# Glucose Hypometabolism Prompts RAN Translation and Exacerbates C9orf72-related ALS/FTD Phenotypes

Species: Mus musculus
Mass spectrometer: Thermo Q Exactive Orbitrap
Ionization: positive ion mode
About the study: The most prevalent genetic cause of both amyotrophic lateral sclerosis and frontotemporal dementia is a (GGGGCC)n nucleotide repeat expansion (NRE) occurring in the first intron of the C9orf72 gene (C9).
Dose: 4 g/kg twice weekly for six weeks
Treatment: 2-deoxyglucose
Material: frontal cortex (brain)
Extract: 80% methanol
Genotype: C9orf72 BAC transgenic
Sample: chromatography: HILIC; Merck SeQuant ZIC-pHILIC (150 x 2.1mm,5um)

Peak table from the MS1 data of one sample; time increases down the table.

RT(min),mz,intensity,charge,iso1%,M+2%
10.09,174.127,8.1e4,-,-,-
10.09,158.081,7.1e4,-,-,-
10.09,99.055,6.2e4,-,-,-
10.09,144.138,6.0e4,-,-,-
10.09,106.086,5.2e4,-,-,-
10.09,124.112,2.6e4,-,-,-
10.11,112.087,4.6e5,-,-,-
10.11,185.032,2.5e5,-,-,-
10.11,169.985,1.7e5,-,-,-
10.11,360.149,1.4e5,-,-,-
10.11,115.086,1.1e5,-,-,-
10.11,163.053,9.2e4,-,-,-
10.11,294.072,8.3e4,-,-,-
10.11,177.099,7.6e4,-,-,-
10.11,246.180,7.5e4,-,-,-
10.11,94.052,6.7e4,-,-,-
10.11,151.047,6.0e4,-,-,-
10.11,97.076,5.8e4,-,-,-
10.11,112.112,5.8e4,-,-,-
10.11,235.912,5.5e4,-,-,-
10.11,329.004,5.0e4,-,-,-
10.11,213.123,4.5e4,-,-,-
10.13,345.077,4.4e5,1,13,-
10.13,110.071,3.7e5,-,-,-
10.13,367.148,3.4e5,1,19,-
10.13,544.101,1.6e5,-,-,-
10.13,278.145,1.0e5,-,-,-
10.13,126.065,7.1e4,-,-,-
10.13,164.128,6.3e4,-,-,-
10.13,370.196,6.0e4,-,-,-
10.15,190.118,2.7e5,-,-,-
10.15,248.170,1.8e5,-,-,-
10.15,157.073,1.7e5,-,-,-
10.15,794.126,9.0e4,-,-,-
10.15,72.081,8.1e4,-,-,-
10.17,358.163,1.3e5,-,-,-
10.17,88.112,8.4e4,-,-,-
10.17,169.079,7.6e4,-,-,-
10.19,147.065,4.0e5,-,-,-
10.19,419.086,1.5e5,-,-,-
10.19,112.039,1.1e5,-,-,-
10.19,205.129,8.3e4,-,-,-
10.19,310.037,4.9e4,-,-,-
10.19,267.075,4.6e4,-,-,-
10.21,131.047,3.2e5,-,-,-
10.21,147.064,3.2e5,-,-,-
10.21,147.051,1.8e5,-,-,-
10.21,152.070,1.2e5,-,-,-
10.21,104.040,1.0e5,-,-,-
10.21,146.165,1.0e5,-,-,-
10.23,145.097,4.4e5,-,-,-
10.23,202.122,1.3e5,-,-,-
10.25,250.139,2.2e5,-,-,-
10.25,751.091,1.7e5,-,-,-
10.25,168.046,1.6e5,-,-,-
10.25,172.152,1.3e5,-,-,-
10.25,127.061,1.3e5,-,-,-
10.25,273.017,1.2e5,-,-,-
10.27,897.162,4.1e5,1,28,33
10.27,668.186,2.7e5,-,-,-
10.27,126.031,2.7e5,-,-,-
10.27,215.069,2.3e5,-,-,-
10.27,793.200,1.8e5,-,-,-
10.27,247.096,1.8e5,-,-,-
10.27,255.027,4.3e4,-,-,-
10.29,354.098,3.9e5,-,-,-
10.29,625.182,3.5e5,-,-,-
10.29,854.155,2.8e5,-,-,-
10.29,750.195,1.5e5,-,-,-
10.29,457.161,1.2e5,-,-,-
10.29,395.072,1.1e5,-,-,-
10.29,875.209,5.8e4,-,-,-
10.31,104.064,3.2e5,-,-,-
10.31,129.073,3.2e5,-,-,-
10.31,398.032,3.0e5,-,-,-
10.31,104.082,2.6e5,-,-,-
10.31,252.034,2.5e5,-,-,-
10.31,82.065,2.2e5,-,-,-
10.31,979.168,1.8e5,-,-,-
10.31,80.049,1.7e5,-,-,-
10.31,116.107,1.6e5,-,-,-
10.31,643.104,1.6e5,-,-,-
10.31,211.074,1.6e5,-,-,-
10.31,144.048,1.5e5,-,-,-
10.31,181.162,1.2e5,-,-,-
10.31,876.107,5.6e4,-,-,-
10.33,108.080,1.6e5,-,-,-
10.33,149.037,1.6e5,-,-,-
10.33,144.045,1.2e5,-,-,-
10.35,176.091,3.0e5,-,-,-
10.35,523.046,2.4e5,-,-,-
10.35,80.964,1.4e5,-,-,-
10.35,89.048,1.1e5,-,-,-
10.35,185.058,5.5e4,-,-,-
10.37,268.084,2.0e5,-,-,-
10.37,189.030,2.0e5,-,-,-
10.37,87.041,1.8e5,-,-,-
10.37,246.021,1.5e5,-,-,-
10.37,810.128,1.2e5,-,-,-
10.37,163.977,1.0e5,-,-,-
10.37,330.009,1.0e5,-,-,-
10.37,149.999,8.1e4,-,-,-
10.39,560.140,1.1e5,-,-,-
10.39,167.081,8.3e4,-,-,-
10.39,97.076,5.6e4,-,-,-
10.41,207.018,2.1e5,-,-,-
10.41,413.175,1.6e5,1,19,-
10.41,456.180,9.0e4,-,-,-
10.41,169.079,8.9e4,-,-,-
10.41,189.086,6.7e4,-,-,-
10.41,316.126,2.8e4,-,-,-
10.43,258.063,1.0e5,-,-,-
10.43,184.096,8.8e4,-,-,-
10.43,326.029,8.4e4,-,-,-
10.43,240.053,6.3e4,-,-,-
10.43,113.107,6.2e4,-,-,-
10.43,230.044,6.0e4,-,-,-
10.43,287.048,3.0e4,-,-,-
10.45,201.015,3.1e5,-,-,-
10.45,332.094,1.4e5,-,-,-
10.45,117.102,7.3e4,-,-,-
10.45,105.110,6.9e4,-,-,-
10.45,207.158,5.4e4,-,-,-
10.47,132.071,2.3e5,-,-,-
10.47,168.043,2.0e5,-,-,-
10.47,773.074,1.5e5,-,-,-
10.47,348.069,8.4e4,-,-,-
10.47,205.118,7.4e4,-,-,-
10.47,164.143,6.1e4,-,-,-
10.47,775.070,5.3e4,-,-,-
10.47,699.106,2.8e4,-,-,-
10.49,265.084,1.6e5,-,-,-
10.49,172.169,7.1e4,-,-,-
10.49,218.042,5.4e4,-,-,-
10.49,189.098,5.1e4,-,-,-
10.49,486.279,3.8e4,-,-,-
10.51,95.060,4.6e5,-,-,-
10.51,258.074,1.1e5,-,-,-
10.51,789.128,8.9e4,-,-,-
10.51,99.055,8.2e4,-,-,-
10.51,164.128,7.4e4,-,-,-
10.51,142.086,5.1e4,-,-,-
10.51,200.022,4.8e4,-,-,-
10.51,182.031,4.6e4,-,-,-
10.51,157.133,3.8e4,-,-,-
10.53,171.094,2.3e5,-,-,-
10.53,201.053,1.4e5,-,-,-
10.53,186.123,9.3e4,-,-,-
10.53,119.058,7.5e4,-,-,-
10.53,120.080,6.3e4,-,-,-
10.53,153.065,5.9e4,-,-,-
10.53,508.103,4.9e4,-,-,-
10.53,474.377,3.8e4,-,-,-
10.53,191.163,2.9e4,-,-,-
10.55,161.128,2.8e5,-,-,-
10.55,332.561,1.5e5,-,-,-
10.55,87.055,1.4e5,-,-,-
10.55,233.914,1.0e5,-,-,-
10.55,389.238,8.4e4,-,-,-
10.55,278.124,6.7e4,-,-,-
10.55,122.071,6.1e4,-,-,-
10.55,247.128,5.8e4,-,-,-
10.55,204.122,5.0e4,-,-,-
10.55,686.095,4.8e4,-,-,-
10.55,185.032,4.7e4,-,-,-
10.55,145.985,4.5e4,-,-,-
10.55,172.133,4.4e4,-,-,-
10.55,153.076,4.0e4,-,-,-
10.55,137.107,3.9e4,-,-,-
10.57,146.980,4.7e5,-,-,-
10.57,117.065,3.2e5,-,-,-
10.57,246.155,2.9e5,1,9,-
10.57,209.103,1.1e5,-,-,-
10.57,116.034,1.0e5,-,-,-
10.57,235.912,8.3e4,-,-,-
10.57,155.042,6.1e4,-,-,-
10.57,157.060,5.6e4,-,-,-
10.57,194.102,5.2e4,-,-,-
10.57,329.192,4.9e4,-,-,-
10.57,163.071,4.7e4,-,-,-
10.59,249.095,3.0e5,-,-,-
10.59,291.154,2.5e5,-,-,-
10.59,181.108,2.4e5,-,-,-
10.59,164.081,7.2e4,-,-,-
10.59,73.789,6.2e4,-,-,-
10.59,488.073,6.0e4,-,-,-
10.59,329.148,5.9e4,-,-,-
10.59,466.091,5.7e4,-,-,-
10.59,158.165,4.8e4,-,-,-
10.59,129.102,4.4e4,-,-,-
10.59,97.039,4.1e4,-,-,-
10.59,139.017,4.0e4,-,-,-
10.59,134.058,3.7e4,-,-,-
10.59,101.034,3.1e4,-,-,-
10.59,73.788,2.5e4,-,-,-
10.61,228.110,3.8e5,-,-,-
10.61,438.200,2.2e5,-,-,-
10.61,206.077,1.2e5,-,-,-
10.61,341.077,9.0e4,-,-,-
10.61,236.123,8.7e4,-,-,-
